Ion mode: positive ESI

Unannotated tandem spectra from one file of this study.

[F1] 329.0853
86.0972 = 1.00
132.1027 = 0.26
102.1282 = 0.08
170.0496 = 0.03

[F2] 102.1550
70.0656 = 1.00
84.0814 = 0.45
72.0815 = 0.19
84.0448 = 0.08
69.0702 = 0.04

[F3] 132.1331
84.9603 = 1.00
86.0971 = 0.82
70.0658 = 0.33
89.0602 = 0.14
84.0815 = 0.10
88.0401 = 0.09
72.0814 = 0.06
57.0707 = 0.05
97.9696 = 0.04
87.1002 = 0.03
84.0451 = 0.02

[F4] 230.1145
84.9603 = 1.00
86.0971 = 0.82
132.1027 = 0.27
88.0401 = 0.09
170.0497 = 0.05
154.0845 = 0.03
87.1002 = 0.03

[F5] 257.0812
84.9603 = 1.00
86.0971 = 0.82
70.0658 = 0.33
132.1027 = 0.27
89.0602 = 0.14
88.0401 = 0.09
72.0814 = 0.06
57.0707 = 0.05
170.0497 = 0.05
97.9696 = 0.04
154.0845 = 0.03
84.0451 = 0.03
87.1002 = 0.03

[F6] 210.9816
84.9604 = 1.00
84.0815 = 0.33
68.9829 = 0.15
155.9020 = 0.15
70.0658 = 0.07
185.9131 = 0.06
66.0199 = 0.06
110.0716 = 0.04
89.0605 = 0.03
203.9059 = 0.02

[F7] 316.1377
84.9603 = 1.00
86.0971 = 0.79
70.0658 = 0.30
132.1026 = 0.30
89.0602 = 0.13
84.0816 = 0.11
88.0400 = 0.11
72.0812 = 0.07
57.0710 = 0.06
170.0502 = 0.05
154.0847 = 0.03
283.2641 = 0.03

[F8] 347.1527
86.0970 = 1.00
132.1027 = 0.32
88.0400 = 0.11
170.0501 = 0.06
97.9694 = 0.04
154.0844 = 0.03

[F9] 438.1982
86.0971 = 1.00
132.1027 = 0.33
89.0602 = 0.17
88.0401 = 0.11
170.0497 = 0.06
97.9696 = 0.05
154.0845 = 0.03
87.1002 = 0.03

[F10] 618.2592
84.9603 = 1.00
86.0971 = 0.82
70.0658 = 0.33
132.1027 = 0.30
89.0602 = 0.14
84.0815 = 0.10
88.0401 = 0.09
72.0814 = 0.06
57.0707 = 0.05
170.0497 = 0.05
97.9696 = 0.04
152.0582 = 0.03
102.1284 = 0.03
154.0845 = 0.03
84.0451 = 0.03
87.1002 = 0.03
112.0515 = 0.02

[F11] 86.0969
86.0971 = 1.00
70.0658 = 0.40

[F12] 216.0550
84.9603 = 1.00
86.0971 = 0.79
132.1026 = 0.27
89.0602 = 0.13
88.0400 = 0.11
170.0502 = 0.05
154.0847 = 0.03
97.9691 = 0.03

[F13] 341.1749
86.0971 = 1.00
132.1026 = 0.34
89.0602 = 0.16
88.0400 = 0.13
170.0502 = 0.07
84.0452 = 0.04
154.0847 = 0.04
97.9691 = 0.03
283.2641 = 0.03
87.1002 = 0.02

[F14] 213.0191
84.9604 = 1.00
84.0815 = 0.33
68.9829 = 0.15
155.9020 = 0.15
70.0658 = 0.07
185.9131 = 0.06
66.0199 = 0.06
110.0716 = 0.04
89.0605 = 0.03
203.9059 = 0.02

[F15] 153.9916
84.9604 = 1.00
86.0972 = 0.76
70.0657 = 0.30
132.1025 = 0.24
89.0603 = 0.13
84.0817 = 0.12
88.0398 = 0.11
57.0711 = 0.06
72.0813 = 0.06
133.0887 = 0.03
102.1284 = 0.03
97.9696 = 0.02

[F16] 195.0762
86.0972 = 1.00
132.1025 = 0.32
88.0398 = 0.15
154.0848 = 0.04
97.9696 = 0.03

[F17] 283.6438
84.9604 = 1.00
86.0972 = 0.76
70.0657 = 0.30
132.1025 = 0.27
89.0603 = 0.13
84.0817 = 0.12
88.0398 = 0.11
57.0711 = 0.06
72.0813 = 0.06
170.0502 = 0.05
154.0848 = 0.03
102.1284 = 0.03
97.9696 = 0.02

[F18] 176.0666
84.9605 = 1.00
86.0971 = 0.72
70.0656 = 0.27
132.1027 = 0.21
89.0603 = 0.12
84.0817 = 0.10
88.0398 = 0.09
72.0813 = 0.06
57.0709 = 0.05
170.0499 = 0.04
133.0887 = 0.03
154.0856 = 0.02

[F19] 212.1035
86.0971 = 1.00
132.1027 = 0.30
88.0398 = 0.13
170.0499 = 0.05
154.0856 = 0.03

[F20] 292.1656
84.9604 = 1.00
132.1028 = 0.20
89.0602 = 0.12
88.0400 = 0.09
170.0502 = 0.03
97.9700 = 0.03

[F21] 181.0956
84.9604 = 1.00
86.0972 = 0.65
70.0658 = 0.27
132.1026 = 0.19
89.0604 = 0.12
57.0710 = 0.05
97.9700 = 0.03

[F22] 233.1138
84.9604 = 1.00
89.0604 = 0.12
57.0707 = 0.07
97.9697 = 0.03

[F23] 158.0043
84.9604 = 1.00
86.0971 = 0.43
70.0657 = 0.24
89.0603 = 0.11
132.1028 = 0.09
84.0811 = 0.08
72.0814 = 0.07
57.0711 = 0.05
88.0398 = 0.03

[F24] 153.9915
84.9604 = 1.00
86.0972 = 0.37
70.0656 = 0.25
89.0605 = 0.09
84.0817 = 0.08
72.0816 = 0.07
57.0708 = 0.05
133.0871 = 0.05
102.1286 = 0.04
132.1026 = 0.04
136.0650 = 0.03

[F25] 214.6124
84.9604 = 1.00
84.0815 = 0.33
68.9829 = 0.15
155.9020 = 0.15
70.0658 = 0.07
185.9131 = 0.06
66.0199 = 0.06
110.0716 = 0.04
89.0605 = 0.03
203.9059 = 0.02

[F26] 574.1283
84.9604 = 1.00
86.0972 = 0.33
70.0657 = 0.23
84.0818 = 0.10
102.1287 = 0.04
133.0874 = 0.04
132.1027 = 0.04
136.0643 = 0.02

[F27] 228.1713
133.0871 = 1.00
136.0650 = 0.50
69.0707 = 0.28

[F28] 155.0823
84.9604 = 1.00
72.0815 = 0.09
84.0814 = 0.08
102.1284 = 0.05
133.0869 = 0.04

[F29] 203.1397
84.9604 = 1.00
84.0814 = 0.08
133.0869 = 0.04

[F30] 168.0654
84.9603 = 1.00
86.0971 = 0.20
89.0607 = 0.13
72.0816 = 0.09

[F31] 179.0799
84.9603 = 1.00

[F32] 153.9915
89.0607 = 1.00
152.0575 = 0.25
84.0445 = 0.05
110.0714 = 0.02

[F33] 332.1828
84.9603 = 1.00
89.0607 = 0.14
72.0818 = 0.09
57.0705 = 0.05

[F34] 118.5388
84.9603 = 1.00
89.0605 = 0.13
72.0816 = 0.09

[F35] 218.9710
84.9604 = 1.00
84.0816 = 0.40
155.9021 = 0.16
68.9828 = 0.15
70.0656 = 0.09
185.9128 = 0.07
66.0200 = 0.05
110.0717 = 0.04
89.0604 = 0.03
129.1033 = 0.02
203.9061 = 0.02
84.0451 = 0.02

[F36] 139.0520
84.9603 = 1.00
70.0658 = 0.19
86.0969 = 0.16
89.0605 = 0.13
72.0814 = 0.09
84.0815 = 0.08
57.0708 = 0.06
102.1283 = 0.04
133.0872 = 0.03
97.9695 = 0.02

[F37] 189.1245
84.9603 = 1.00
89.0605 = 0.13
72.0814 = 0.09
57.0708 = 0.06
97.9695 = 0.02

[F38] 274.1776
84.9603 = 1.00
86.0970 = 0.17
70.0657 = 0.17
89.0605 = 0.13
72.0816 = 0.09
84.0815 = 0.08
57.0706 = 0.06
102.1284 = 0.04
152.0576 = 0.03
133.0872 = 0.03
97.9697 = 0.02

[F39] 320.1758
84.9604 = 1.00
70.0657 = 0.21
86.0970 = 0.17
89.0604 = 0.14
72.0815 = 0.10
84.0814 = 0.09
57.0708 = 0.07
152.0582 = 0.04
133.0876 = 0.03

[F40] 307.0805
195.1146 = 1.00
102.1284 = 0.33
133.0869 = 0.33
196.1159 = 0.03
125.0723 = 0.02

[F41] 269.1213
195.1143 = 1.00
152.0576 = 0.39
125.0717 = 0.14

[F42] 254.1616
195.1147 = 1.00
102.1283 = 0.44
167.1174 = 0.03

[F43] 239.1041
152.0579 = 1.00
102.1281 = 0.79
97.0295 = 0.15

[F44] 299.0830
84.9604 = 1.00
89.0603 = 0.14
152.0579 = 0.10
102.1283 = 0.07
136.0695 = 0.07
57.0708 = 0.06
133.0864 = 0.06

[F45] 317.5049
84.9604 = 1.00
70.0658 = 0.37
84.0812 = 0.28
86.0972 = 0.22
110.0717 = 0.18
89.0603 = 0.14
72.0815 = 0.10
152.0579 = 0.10
102.1283 = 0.07
136.0695 = 0.07
57.0708 = 0.06
133.0864 = 0.06
129.1030 = 0.06
84.0450 = 0.04

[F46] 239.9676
84.9604 = 1.00
84.0816 = 0.40
155.9021 = 0.16
68.9828 = 0.15
229.9065 = 0.11
70.0656 = 0.09
185.9128 = 0.07
66.0200 = 0.05
110.0717 = 0.04
129.1033 = 0.03
89.0604 = 0.03
203.9061 = 0.02
84.0451 = 0.02

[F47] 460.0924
84.9604 = 1.00
70.0658 = 0.37
84.0812 = 0.28
86.0972 = 0.22
110.0717 = 0.18
89.0603 = 0.14
72.0815 = 0.10
152.0579 = 0.10
102.1283 = 0.07
136.0695 = 0.07
57.0708 = 0.06
133.0864 = 0.06
129.1030 = 0.06
84.0450 = 0.04

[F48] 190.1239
89.0605 = 1.00
133.0868 = 0.37

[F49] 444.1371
84.9605 = 1.00
89.0605 = 0.15
152.0578 = 0.08
102.1283 = 0.08
57.0709 = 0.06
136.0721 = 0.06
133.0868 = 0.06
84.0447 = 0.06

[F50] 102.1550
84.9605 = 1.00
89.0604 = 0.15

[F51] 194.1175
84.9605 = 1.00
70.0656 = 0.47
86.0971 = 0.39
110.0720 = 0.28
89.0604 = 0.15
129.1037 = 0.08
152.0577 = 0.07
102.1281 = 0.07
57.0707 = 0.07
136.0738 = 0.06
133.0869 = 0.06
84.0449 = 0.06

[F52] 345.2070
110.0720 = 1.00
136.0738 = 0.23
97.9691 = 0.03

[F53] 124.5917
84.9604 = 1.00
110.0719 = 0.34
89.0603 = 0.15
102.1283 = 0.08

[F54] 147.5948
84.9604 = 1.00
110.0719 = 0.34
89.0603 = 0.15
102.1283 = 0.08

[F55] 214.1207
110.0719 = 1.00
102.1283 = 0.23
136.0750 = 0.21
74.0608 = 0.18
97.9698 = 0.04

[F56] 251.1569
84.9604 = 1.00
84.0815 = 0.33
68.9829 = 0.15
155.9020 = 0.15
229.9062 = 0.11
70.0658 = 0.07
185.9131 = 0.06
66.0199 = 0.06
110.0716 = 0.04
89.0605 = 0.03
203.9059 = 0.02

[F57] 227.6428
110.0720 = 1.00
89.0602 = 0.45
102.1280 = 0.22

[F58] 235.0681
110.0720 = 1.00
102.1280 = 0.22
152.0581 = 0.18

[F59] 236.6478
110.0720 = 1.00

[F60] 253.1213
110.0719 = 1.00
102.1283 = 0.23

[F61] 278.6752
84.9604 = 1.00
110.0719 = 0.34
102.1283 = 0.08

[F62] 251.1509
110.0720 = 1.00
102.1283 = 0.22
152.0576 = 0.14

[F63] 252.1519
110.0720 = 1.00
